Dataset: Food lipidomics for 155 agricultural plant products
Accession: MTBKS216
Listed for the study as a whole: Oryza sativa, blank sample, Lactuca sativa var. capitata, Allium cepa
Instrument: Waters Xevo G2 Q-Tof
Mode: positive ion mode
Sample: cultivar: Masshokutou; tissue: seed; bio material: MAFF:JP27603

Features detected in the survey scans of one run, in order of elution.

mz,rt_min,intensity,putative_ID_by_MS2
227.1278,1.46,2.8e3,
279.2319,1.51,3.4e3,
295.2256,1.51,2.6e3,
169.0864,1.53,3.0e3,
520.3388,1.69,7.9e4,LPC 18:2; C26H50NO7P [M+H]+
478.2921,1.75,6.2e3,
496.3364,1.79,3.0e3,
279.1586,1.81,3.8e3,
504.3225,1.86,1.3e4,
496.3380,1.90,3.6e4,LPC 16:0; C24H50NO7P [M+H]+
454.2923,1.96,6.8e3,
522.3550,2.01,9.8e3,
375.2520,2.03,2.4e3,
353.2674,2.04,3.0e3,
370.2945,2.04,2.7e3,
324.2889,2.14,8.6e3,
336.3246,2.14,3.6e3,
149.9307,2.14,2.4e3,
255.2311,2.16,9.2e3,
566.3811,2.18,1.7e5,
588.3666,2.18,3.1e3,
517.2909,2.19,4.2e3,
512.3345,2.21,2.0e4,
383.3147,2.21,1.7e4,
832.5685,2.25,4.2e3,
814.5573,2.28,2.6e3,
279.1594,2.30,3.3e3,
372.3108,2.33,1.2e4,
377.2657,2.33,1.0e4,
355.2832,2.33,8.2e3,
393.2406,2.33,3.1e3,
263.2366,2.35,4.8e3,
524.3713,2.41,1.4e4,LPC 18:0; C26H54NO7P [M+H]+
256.2633,2.43,7.5e3,
326.3034,2.48,3.1e3,
227.1286,2.51,2.6e3,
601.4215,2.55,4.7e3,
600.4170,2.55,5.0e3,
354.3394,2.56,2.6e3,
353.2642,2.56,2.5e3,
282.2786,2.65,2.0e4,
379.2820,2.67,2.8e3,
357.2970,2.68,2.4e3,
227.1280,2.70,3.1e3,
228.1967,2.70,2.4e3,C13H26NO2+
283.2620,2.71,2.6e3,
814.5611,2.73,2.8e3,
814.5549,2.75,2.5e3,
794.5316,2.77,3.2e3,
228.1963,2.78,1.1e4,C13H26NO2+
601.4244,2.78,3.5e3,
830.5513,2.81,3.0e3,
244.1912,2.92,2.6e3,
228.1958,2.92,7.7e3,
284.2946,2.93,1.3e4,
707.4632,2.96,3.4e3,
279.1613,2.97,2.5e3,
796.5442,2.98,2.2e4,
794.5289,2.98,4.3e3,
812.5400,3.00,8.7e3,
310.3100,3.02,8.4e3,
760.5086,3.12,3.3e3,
749.4658,3.12,2.4e3,
709.4782,3.13,9.3e3,
726.4923,3.14,4.1e3,
760.5884,3.14,3.0e3,
336.3246,3.14,2.7e3,
773.5504,3.14,2.6e3,
780.5482,3.16,3.5e3,
742.5086,3.16,2.5e3,
798.5614,3.18,6.7e4,C44H81NO9P+
814.5551,3.18,3.2e4,
796.5457,3.18,2.5e4,
413.2643,3.20,5.3e3,
449.3365,3.20,3.2e3,
261.1499,3.20,2.4e3,
391.2826,3.22,1.3e5,
149.0233,3.22,1.1e4,
279.1592,3.22,7.5e3,
167.0337,3.22,2.6e3,
436.3404,3.22,2.4e3,
738.5071,3.25,5.4e3,
756.5110,3.25,2.9e3,
371.3137,3.26,8.6e3,
685.4808,3.29,4.7e3,
774.5603,3.32,2.5e4,
727.4846,3.32,3.4e3,
702.4941,3.32,2.8e3,
744.5104,3.32,2.8e3,
790.5559,3.34,1.4e4,C42H80NO10P [M+H]+
772.5433,3.34,8.9e3,
872.5261,3.34,5.8e3,
580.4557,3.37,2.4e4,
585.4122,3.37,6.1e3,
816.5737,3.37,5.3e3,
429.3687,3.37,3.1e3,
701.4729,3.37,2.8e3,
582.4617,3.37,2.4e3,
798.5622,3.39,3.2e4,C44H80NO9P [M+H]+
592.4548,3.39,1.5e4,
714.5066,3.39,8.9e3,
395.3654,3.39,3.5e3,
666.5273,3.42,4.2e3,
338.3409,3.45,1.8e5,
594.4709,3.51,7.4e4,
874.5415,3.51,4.7e4,PI 36:5; C45H77O13P [M+NH4]+
397.3816,3.51,2.7e4,
599.4263,3.51,7.2e3,
419.3143,3.54,3.6e4,
774.5602,3.54,8.6e3,
668.5412,3.54,3.2e3,
568.4251,3.57,1.1e4,
551.4217,3.57,1.1e4,
726.4908,3.60,5.1e3,
954.6107,3.63,1.0e5,
399.3456,3.63,8.6e3,
830.5534,3.63,3.8e3,
976.7335,3.63,3.0e3,
778.5358,3.67,3.2e5,PC 36:6; C44H76NO8P [M+H]+
850.5416,3.67,1.1e5,
780.5418,3.67,5.0e4,
833.5158,3.67,2.4e4,
740.5227,3.67,9.1e3,
573.4862,3.67,8.8e3,
802.5953,3.67,8.2e3,
818.5899,3.67,4.2e3,
877.5618,3.70,5.7e4,
736.4897,3.70,3.1e4,PE 36:6; C41H70NO8P [M+H]+
766.5349,3.70,6.8e3,
772.5482,3.70,5.4e3,
881.5117,3.70,2.6e3,
433.3335,3.70,2.6e3,
754.5370,3.73,2.9e4,
726.5045,3.76,4.1e5,
597.4855,3.76,1.2e4,
762.5270,3.76,1.1e4,
710.4806,3.76,8.8e3,
956.7124,3.76,6.0e3,
767.5273,3.76,6.0e3,
431.3522,3.80,3.4e4,
956.6312,3.80,3.4e4,
650.5342,3.80,3.9e3,
688.4859,3.80,2.4e3,
780.5527,3.83,2.7e6,C44H78NO8P [M+H]+
852.5584,3.83,3.9e5,PI 34:2; C43H79O13P [M+NH4]+
835.5318,3.83,1.0e5,C43H79O13P [M+H]+
575.5028,3.83,3.7e4,
742.5359,3.86,2.2e4,
838.6064,3.86,7.4e3,
615.4996,3.86,2.9e3,
738.5041,3.90,2.9e5,PE 36:5; C41H72NO8P [M+H]+
702.5052,3.90,1.2e5,C38H73NO8P+
878.5736,3.90,3.5e4,
427.3763,3.90,2.1e4,
768.5493,3.90,2.0e4,
685.4784,3.90,8.2e3,
861.5432,3.90,6.1e3,
573.4849,3.90,5.7e3,
649.5153,3.90,2.7e3,
728.5205,3.94,1.0e6,
711.4948,3.94,5.3e4,
765.5452,3.94,4.5e4,
599.5027,3.94,2.6e4,
747.5165,3.94,1.8e4,
958.7313,3.94,9.4e3,
444.4045,3.94,8.3e3,
756.5516,4.00,5.8e5,PC 34:3; C42H78NO8P [M+H]+
958.6451,4.00,2.5e4,
782.5678,4.04,4.9e6,
744.5521,4.04,1.6e4,C41H79NO8P+
841.6269,4.04,4.7e3,
714.5056,4.07,1.2e5,PE 34:3; C39H72NO8P [M+H]+
854.5736,4.07,3.3e4,PI 34:1; C43H81O13P [M+NH4]+
704.5200,4.11,6.4e5,C38H75NO8P+
687.4940,4.11,4.8e4,
575.5020,4.11,3.2e4,
689.5041,4.11,4.4e3,
740.5200,4.15,8.0e5,PE 36:4; C41H74NO8P [M+H]+
770.5677,4.15,1.5e4,
650.5340,4.15,7.4e3,
808.5841,4.15,4.5e3,
730.5366,4.18,1.6e5,C40H77NO8P+
880.5892,4.18,9.4e4,PI 36:2; C45H83O13P [M+NH4]+
863.5613,4.18,1.9e4,
934.6443,4.18,1.7e4,
713.5104,4.18,7.6e3,
960.7414,4.18,6.6e3,
603.5342,4.18,6.4e3,
601.5189,4.18,5.5e3,
758.5682,4.21,3.5e6,PC 34:2; C42H80NO8P [M+H]+
816.6221,4.21,8.7e3,
399.3619,4.25,1.2e4,
758.2489,4.25,2.8e3,
784.5843,4.28,1.3e6,
416.3646,4.28,2.8e4,
411.3611,4.28,1.6e4,
716.5223,4.32,1.1e6,PE 34:2; C39H74NO8P [M+H]+
842.6368,4.32,7.6e3,
785.4461,4.32,5.6e3,
746.5682,4.32,4.2e3,
